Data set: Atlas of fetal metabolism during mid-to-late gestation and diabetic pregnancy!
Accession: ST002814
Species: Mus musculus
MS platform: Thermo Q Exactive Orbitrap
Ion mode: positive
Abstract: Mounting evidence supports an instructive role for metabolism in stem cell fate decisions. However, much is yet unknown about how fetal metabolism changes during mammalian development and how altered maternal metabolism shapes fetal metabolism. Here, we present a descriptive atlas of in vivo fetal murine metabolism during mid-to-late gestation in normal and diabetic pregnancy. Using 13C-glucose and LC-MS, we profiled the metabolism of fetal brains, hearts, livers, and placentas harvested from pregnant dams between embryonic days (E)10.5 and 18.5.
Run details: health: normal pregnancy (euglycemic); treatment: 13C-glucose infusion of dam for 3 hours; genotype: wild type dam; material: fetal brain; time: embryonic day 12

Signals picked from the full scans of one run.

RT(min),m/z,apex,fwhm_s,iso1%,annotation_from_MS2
1.37,672.3401,5.7e5,11,-,
1.37,590.3586,5.0e5,14,-,
1.42,504.3221,2.3e7,11,32,
1.42,654.3297,1.5e7,14,35,
1.42,904.5873,3.0e6,14,54,
1.42,902.5739,2.0e6,17,59,
1.42,836.5411,2.0e6,14,54,
1.42,376.3408,1.4e6,23,-,
1.42,812.5412,1.4e6,14,52,
1.42,637.3019,9.7e5,14,39,
1.42,838.5547,9.1e5,11,47,
1.42,72.7027,8.8e5,11,-,
1.42,762.5272,7.4e5,11,44,
1.42,788.5433,7.2e5,11,50,
1.42,487.2948,6.6e5,14,34,
1.42,801.5489,6.3e5,14,-,
1.42,294.8597,6.2e5,20,52,
1.42,840.5713,6.0e5,11,-,
1.42,876.5565,5.9e5,17,54,
1.42,621.3079,5.1e5,14,-,
1.42,810.5264,4.0e5,11,-,
1.42,760.5107,3.5e5,17,-,
1.42,778.5711,3.2e5,38,-,
1.42,518.3379,3.2e5,11,-,
1.42,776.5527,3.1e5,32,-,
1.42,384.5809,2.9e5,11,-,
1.42,834.5254,2.8e5,11,-,
1.42,734.4977,2.2e5,11,-,
1.46,782.5665,1.0e7,20,47,
1.46,786.5979,7.8e6,23,48,PC 36:2; C44H84NO8P [M+H]+
1.46,784.5814,7.1e6,23,51,
1.46,808.5818,6.4e6,17,46,
1.46,730.5355,6.3e6,23,47,
1.46,810.5971,4.4e6,20,48,
1.46,806.5663,3.9e6,20,51,
1.46,756.5509,3.8e6,23,46,
1.46,638.3348,3.8e6,17,33,
1.46,918.5740,3.1e6,17,48,
1.46,780.5510,2.3e6,23,49,
1.46,81.3939,1.6e6,23,-,
1.46,834.5970,1.6e6,20,47,
1.46,768.5668,1.6e6,14,55,
1.46,766.5328,1.5e6,20,47,
1.46,84.5085,1.5e6,26,-,
1.46,832.5819,1.4e6,17,47,
1.46,836.6119,1.2e6,20,62,
1.46,84.2845,1.1e6,20,-,
1.46,750.5388,1.0e6,26,46,
1.46,351.2420,8.8e5,11,58,
1.46,754.5348,8.7e5,23,61,
1.46,830.5665,8.5e5,20,56,
1.46,256.8497,7.7e5,14,37,
1.46,724.5253,7.6e5,26,51,
1.46,740.5198,7.3e5,23,46,
1.46,389.2522,7.2e5,23,68,
1.46,794.6024,6.8e5,17,51,
1.46,718.5351,6.8e5,26,34,
1.46,84.6200,6.8e5,26,-,
1.46,81.5054,6.7e5,23,-,
1.46,748.5240,6.5e5,23,63,
1.46,680.4787,6.4e5,14,44,
1.46,742.6345,6.3e5,17,-,
1.46,728.5203,6.3e5,23,51,
1.46,86.9512,5.8e5,17,-,
1.46,388.3409,5.1e5,20,-,
1.46,752.5556,4.9e5,32,65,
1.46,526.3593,4.9e5,11,-,
1.46,804.5506,4.8e5,20,-,
1.46,441.7863,4.8e5,20,79,
1.46,792.5501,4.4e5,23,-,
1.46,84.3960,4.4e5,23,-,
1.46,371.3143,4.3e5,23,-,
1.46,742.5344,4.2e5,32,48,
1.46,327.3357,4.2e5,66,-,
1.46,87.3991,3.9e5,20,-,
1.46,774.5398,3.9e5,35,57,
1.46,89.8417,3.1e5,23,-,
1.46,290.1881,3.0e5,11,-,
1.46,792.5872,3.0e5,11,-,
1.46,87.1751,2.9e5,20,-,
1.46,350.2057,2.8e5,17,-,
1.46,860.6125,2.7e5,11,-,
1.46,81.6179,2.5e5,26,-,
1.46,702.2118,2.3e5,14,-,
1.46,87.0626,2.3e5,14,-,
1.46,544.3612,2.2e5,23,-,
1.46,778.5354,2.2e5,23,-,
1.51,732.5510,2.8e7,26,44,
1.51,760.5820,2.7e7,26,45,PC 34:1; C42H82NO8P [M+H]+
1.51,758.5666,1.9e7,23,48,
1.51,502.3146,8.3e6,23,31,
1.51,706.5355,5.7e6,26,41,PC 30:0; C38H76NO8P [M+H]+
1.51,704.5199,3.8e6,26,48,
1.51,338.3404,2.4e6,26,20,
1.51,452.3201,1.7e6,20,26,
1.51,485.2882,1.2e6,23,38,
1.51,384.7706,1.0e6,23,49,
1.51,466.1741,8.9e5,23,-,
1.51,746.6027,8.8e5,32,45,
1.51,300.1976,7.0e5,23,-,
1.51,293.1898,6.5e5,20,-,
1.51,312.3247,6.3e5,23,-,
1.51,746.5655,5.3e5,23,50,
1.51,744.5874,5.2e5,17,38,
1.51,299.2570,5.2e5,23,-,
1.51,325.3203,5.0e5,32,-,
1.51,718.5718,5.0e5,29,58,
1.51,716.5195,4.0e5,35,49,
1.51,714.6025,3.8e5,26,-,
1.51,81.1700,3.4e5,20,-,
1.51,408.3670,3.3e5,14,-,
1.51,72.0435,3.3e5,23,-,
1.51,419.3140,3.1e5,60,-,C26H43O4+
1.51,794.5654,3.1e5,32,-,
1.51,78.5033,3.0e5,23,-,
1.51,527.3349,2.9e5,14,-,
1.51,392.3147,2.9e5,20,-,
1.51,617.5956,2.8e5,26,-,
1.51,702.5040,2.7e5,32,-,
1.51,434.7785,2.7e5,14,-,
1.51,814.6211,2.5e5,17,-,
1.51,772.5810,2.5e5,20,-,
1.51,690.5048,2.4e5,20,-,
1.51,364.3408,2.3e5,14,-,
1.51,570.4545,2.3e5,11,-,
1.51,78.2793,2.2e5,26,-,
1.55,282.2942,4.0e6,26,18,
1.55,591.5800,2.9e6,26,38,
1.55,282.3260,2.8e6,32,20,
1.55,619.6112,2.3e6,23,54,
1.55,563.6848,1.0e6,14,37,
1.55,703.5728,9.6e5,29,-,
1.55,247.2412,8.8e5,29,-,
1.55,593.5968,8.7e5,29,52,
1.55,280.3103,7.6e5,26,-,
1.55,563.1830,7.4e5,29,-,
1.55,744.5507,7.4e5,29,35,
1.55,280.1343,6.0e5,29,-,
1.55,394.3512,5.0e5,20,-,
1.55,184.1690,4.4e5,32,-,
1.55,271.2257,4.1e5,17,-,
1.55,83.0849,4.1e5,29,-,
1.55,212.2001,4.1e5,23,-,
1.55,438.3774,3.5e5,23,-,
1.55,589.5645,3.5e5,20,-,
1.55,301.3202,3.5e5,44,-,
1.55,391.2830,3.4e5,20,-,
1.55,350.3253,3.3e5,23,-,
1.55,710.5473,3.3e5,32,-,
1.55,288.2523,3.1e5,23,-,
1.55,308.2938,2.9e5,26,-,
1.55,141.1364,2.9e5,23,-,
1.55,91.2865,2.7e5,20,-,
1.55,526.4293,2.5e5,17,-,
1.55,226.2159,2.5e5,32,-,
1.55,496.4195,2.4e5,14,-,
1.55,702.5369,2.3e5,26,-,
1.55,118.0650,2.2e5,20,-,
1.55,81.2814,2.2e5,17,-,
1.55,467.2772,2.2e5,14,-,
1.55,400.3046,2.1e5,20,-,
1.60,282.2779,5.3e8,32,20,
1.60,563.5489,2.5e8,23,40,
1.60,280.2627,1.4e8,26,20,
1.60,561.5335,5.5e7,23,40,
1.60,299.3045,2.8e7,35,19,C18H39N2O+
1.60,297.2889,1.7e7,26,20,
1.60,284.2935,1.5e7,35,18,
1.60,263.2360,4.7e6,26,20,C18H31O+
1.60,559.5180,4.1e6,23,39,
1.60,310.3091,2.5e6,32,19,
1.60,70.5688,9.6e5,32,-,
1.60,304.1742,9.0e5,18,-,
1.60,678.5038,8.5e5,23,54,
1.60,404.2175,7.6e5,26,-,
1.60,450.3776,6.9e5,32,37,
1.60,390.3198,6.5e5,26,-,
1.60,323.3045,5.8e5,20,-,
1.60,242.1740,4.3e5,20,-,
1.60,276.2316,3.8e5,20,-,
1.60,359.3142,3.5e5,23,-,
1.60,156.1378,3.4e5,38,-,
1.60,304.2471,3.3e5,20,-,
1.60,142.1222,3.3e5,35,-,
1.60,916.5586,3.2e5,20,-,
1.60,422.3459,3.1e5,15,-,
1.60,379.2465,2.8e5,26,-,
1.60,780.5843,2.4e5,23,-,
1.60,70.8197,2.3e5,29,-,
1.60,357.2988,2.2e5,26,-,
1.60,348.3094,2.2e5,76,-,
1.60,739.5757,2.2e5,26,-,
1.65,537.5336,3.2e7,26,37,C34H69N2O2+
1.65,256.2626,2.7e7,32,17,
1.65,404.2054,1.5e7,20,24,C22H30NO6+
1.65,298.2729,6.9e6,20,19,
1.65,296.2572,5.2e6,20,19,
1.65,278.2470,5.0e6,23,20,
1.65,282.2266,4.3e6,29,19,
1.65,387.1789,4.0e6,20,27,
